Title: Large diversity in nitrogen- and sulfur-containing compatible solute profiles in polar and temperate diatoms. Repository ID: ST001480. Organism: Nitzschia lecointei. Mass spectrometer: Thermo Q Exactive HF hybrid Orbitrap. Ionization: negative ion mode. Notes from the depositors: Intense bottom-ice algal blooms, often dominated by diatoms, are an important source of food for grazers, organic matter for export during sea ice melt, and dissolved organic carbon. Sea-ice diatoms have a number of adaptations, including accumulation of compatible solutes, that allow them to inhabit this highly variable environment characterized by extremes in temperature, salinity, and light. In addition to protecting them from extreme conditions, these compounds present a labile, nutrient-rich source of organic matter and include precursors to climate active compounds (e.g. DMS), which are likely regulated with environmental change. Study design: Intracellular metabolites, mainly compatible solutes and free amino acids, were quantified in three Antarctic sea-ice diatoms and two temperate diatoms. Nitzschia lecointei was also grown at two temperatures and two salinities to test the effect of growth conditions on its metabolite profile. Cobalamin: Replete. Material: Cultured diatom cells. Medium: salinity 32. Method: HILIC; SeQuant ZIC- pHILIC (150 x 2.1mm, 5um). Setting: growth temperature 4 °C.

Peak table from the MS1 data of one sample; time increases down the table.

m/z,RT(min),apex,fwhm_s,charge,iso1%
179.034,9.51,2.5e5,8,-,-
148.051,9.51,2.4e5,6,-,-
136.051,9.51,2.3e5,9,-,-
224.959,9.51,2.1e5,9,-,-
247.941,9.51,2.0e5,10,-,-
198.078,9.51,1.7e5,6,-,-
93.008,9.51,1.6e5,5,-,-
90.009,9.51,1.6e5,5,-,-
125.035,9.51,1.5e5,10,-,-
116.024,9.51,1.2e5,13,-,-
126.903,9.51,1.2e5,13,-,-
202.073,9.51,1.1e5,6,-,-
172.957,9.51,1.1e5,13,-,-
213.089,9.51,1.0e5,10,-,-
443.823,9.51,1.0e5,15,-,-
119.024,9.51,8.7e4,14,-,-
61.004,9.51,7.4e4,4,-,-
195.008,9.51,7.0e4,6,-,-
134.864,9.53,4.6e5,102,-,-
207.978,9.53,3.8e5,7,-,-
156.997,9.53,2.7e5,4,-,-
162.842,9.53,2.5e5,5,-,-
168.009,9.53,2.4e5,15,-,-
164.839,9.53,2.1e5,4,-,-
188.092,9.53,1.6e5,21,-,-
189.994,9.53,1.4e5,10,-,-
257.939,9.53,1.0e5,6,-,-
213.961,9.53,9.9e4,12,-,-
89.013,9.53,7.4e4,14,-,-
138.067,9.53,6.4e4,10,-,-
179.056,9.54,1.7e5,17,-,-
226.956,9.54,1.0e5,11,-,-
108.019,9.54,1.0e5,12,-,-
111.019,9.54,9.7e4,10,-,-
288.909,9.54,9.4e4,6,-,-
386.103,9.54,9.1e4,12,-,-
389.556,9.54,7.5e4,17,-,-
335.034,9.56,5.0e5,10,-,-
210.931,9.56,3.3e5,11,-,-
237.124,9.56,2.4e5,14,-,-
260.936,9.56,1.7e5,10,-,-
72.992,9.56,1.3e5,43,-,-
154.511,9.56,1.2e5,11,-,-
198.954,9.56,1.0e5,20,-,-
153.526,9.56,1.0e5,7,-,-
312.909,9.56,8.7e4,7,-,-
60.869,9.57,2.8e5,9,-,-
211.964,9.57,2.0e5,12,-,-
331.026,9.57,2.0e5,11,-,-
286.912,9.57,1.9e5,8,-,-
67.018,9.57,1.4e5,11,-,-
330.920,9.57,1.2e5,7,-,-
171.040,9.57,9.4e4,6,-,-
443.805,9.57,9.1e4,13,-,-
108.936,9.57,7.9e4,8,-,-
379.985,9.57,7.7e4,10,-,-
215.092,9.57,6.9e4,8,-,-
146.024,9.57,6.7e4,6,-,-
60.983,9.58,6.8e5,4,-,-
144.029,9.58,1.0e5,10,-,-
114.030,9.58,9.4e4,4,-,-
85.028,9.60,6.7e5,13,-,-
163.024,9.60,5.8e5,14,-,-
344.021,9.60,2.4e5,15,-,-
103.003,9.60,2.2e5,14,-,-
99.008,9.60,2.1e5,15,-,-
147.029,9.60,2.0e5,18,-,-
239.004,9.60,1.9e5,9,-,-
213.973,9.60,1.3e5,10,-,-
256.060,9.60,6.4e4,11,-,-
87.008,9.62,2.2e5,51,-,-
215.033,9.62,2.0e5,9,-,-
117.018,9.62,2.0e5,18,-,-
135.894,9.62,1.8e5,13,-,-
92.959,9.62,1.5e5,6,-,-
61.004,9.63,5.3e5,4,-,-
61.115,9.63,4.5e5,8,-,-
172.830,9.63,1.9e5,14,-,-
89.023,9.63,1.7e5,16,-,-
167.836,9.65,3.6e5,8,-,-
65.013,9.65,2.1e5,4,-,-
115.058,9.65,1.6e5,16,-,-
346.045,9.65,1.2e5,5,-,-
225.017,9.65,9.3e4,9,-,-
169.833,9.66,3.7e5,12,-,-
170.833,9.66,3.4e5,14,-,-
168.836,9.66,2.0e5,16,-,-
193.997,9.66,8.0e4,9,-,-
61.027,9.68,2.3e5,11,-,-
60.947,9.68,2.3e5,10,-,-
174.828,9.68,7.4e4,11,-,-
133.051,9.69,6.9e5,5,-,-
157.051,9.69,5.9e5,6,-,-
159.067,9.69,5.7e5,6,-,-
92.024,9.69,5.3e5,23,-,-
136.051,9.69,4.6e5,11,-,-
163.062,9.69,4.5e5,10,-,-
122.035,9.69,4.1e5,9,-,-
144.056,9.69,3.7e5,7,-,-
175.062,9.69,3.4e5,13,-,-
146.071,9.69,3.3e5,6,-,-
226.054,9.69,3.1e5,24,-,-
147.067,9.69,3.0e5,9,-,-
189.078,9.69,3.0e5,8,-,-
198.078,9.69,2.5e5,9,-,-
177.077,9.69,2.5e5,15,-,-
190.073,9.69,2.5e5,8,-,-
187.062,9.69,2.2e5,11,-,-
149.046,9.69,2.0e5,7,-,-
124.051,9.69,1.8e5,17,-,-
161.046,9.69,1.8e5,7,-,-
121.040,9.69,1.6e5,14,-,-
135.055,9.69,1.4e5,11,-,-
242.104,9.69,8.0e4,13,-,-
115.039,9.71,1.3e5,31,-,-
227.473,9.72,1.7e5,18,-,-
112.998,9.72,1.5e5,39,-,-
203.092,9.72,1.4e5,14,-,-
99.019,9.72,1.4e5,18,-,-
91.021,9.72,1.4e5,38,-,-
93.008,9.72,1.3e5,14,-,-
125.899,9.72,7.6e4,15,-,-
60.869,9.74,6.7e5,7,-,-
325.033,9.74,1.5e5,8,-,-
61.115,9.75,6.7e5,20,-,-
61.017,9.75,5.5e5,12,-,-
188.995,9.75,3.6e5,14,-,-
357.016,9.75,2.8e5,11,-,-
60.977,9.75,1.5e5,17,-,-
129.091,9.75,1.0e5,15,-,-
60.957,9.77,2.8e5,20,-,-
206.993,9.77,2.7e5,18,-,-
61.010,9.77,1.6e5,20,-,-
60.973,9.77,1.1e5,16,-,-
80.916,9.78,6.6e5,5,-,-
82.040,9.78,4.1e5,6,-,-
82.029,9.78,3.0e5,22,-,-
123.901,9.78,2.8e5,39,-,-
249.970,9.78,2.7e5,36,-,-
214.080,9.80,1.7e5,34,-,-
111.055,9.82,2.0e5,21,-,-
114.019,9.82,1.7e5,22,-,-
72.992,9.82,1.3e5,9,-,-
135.944,9.82,1.2e5,14,-,-
228.987,9.82,1.0e5,7,-,-
167.057,9.82,9.3e4,15,-,-
111.019,9.82,8.3e4,7,-,-
95.975,9.85,6.1e5,15,-,-
157.123,9.85,2.0e5,37,-,-
251.991,9.85,1.3e5,10,-,-
166.054,9.86,6.4e5,91,-,-
194.905,9.86,1.8e5,17,-,-
144.056,9.86,1.5e5,6,-,-
61.017,9.88,3.5e5,12,-,-
132.983,9.91,1.2e5,18,-,-
87.019,9.91,1.2e5,30,-,-
61.027,9.93,2.6e5,42,-,-
172.957,9.93,2.4e5,16,-,-
84.008,9.93,1.7e5,32,-,-
187.108,9.93,1.2e5,10,-,-
180.958,9.93,8.9e4,7,-,-
283.637,9.93,7.4e4,7,-,-
60.869,9.94,6.3e5,9,-,-
116.927,9.94,5.5e5,15,-,-
65.013,9.94,4.5e5,5,-,-
60.978,9.94,2.3e5,24,-,-
173.046,9.94,8.7e4,12,-,-
140.965,9.96,1.7e5,11,-,-
141.001,9.96,1.5e5,10,-,-
87.044,9.96,1.3e5,50,-,-
173.081,9.97,3.4e5,12,-,-
96.008,9.97,1.3e5,25,-,-
267.025,10.00,4.6e5,10,-,-
143.107,10.00,1.5e5,95,-,-
146.024,10.00,1.3e5,11,-,-
76.990,10.00,1.1e5,34,-,-
267.013,10.02,3.2e5,10,-,-
117.018,10.02,1.1e5,12,-,-
282.990,10.02,1.1e5,9,-,-
112.984,10.02,8.9e4,9,-,-
60.980,10.04,2.6e5,22,-,-
491.094,10.05,6.3e5,6,-,-
171.006,10.05,1.6e5,14,-,-
61.998,10.07,1.8e5,9,-,-
63.999,10.07,1.4e5,9,-,-
116.933,10.07,1.1e5,33,-,-
188.997,10.07,1.1e5,9,-,-
152.995,10.08,3.0e5,12,-,-
215.074,10.08,2.8e5,27,-,-
339.034,10.08,1.7e5,8,-,-
339.904,10.08,1.3e5,23,-,-
158.007,10.10,4.1e5,87,-,-
210.059,10.10,2.6e5,16,-,-
115.039,10.10,1.4e5,13,-,-
207.051,10.10,1.3e5,11,-,-
93.033,10.11,2.6e5,35,-,-
61.036,10.11,2.4e5,47,-,-
115.075,10.11,1.7e5,14,-,-
213.074,10.13,2.1e5,4,-,-
179.056,10.13,2.0e5,12,-,-
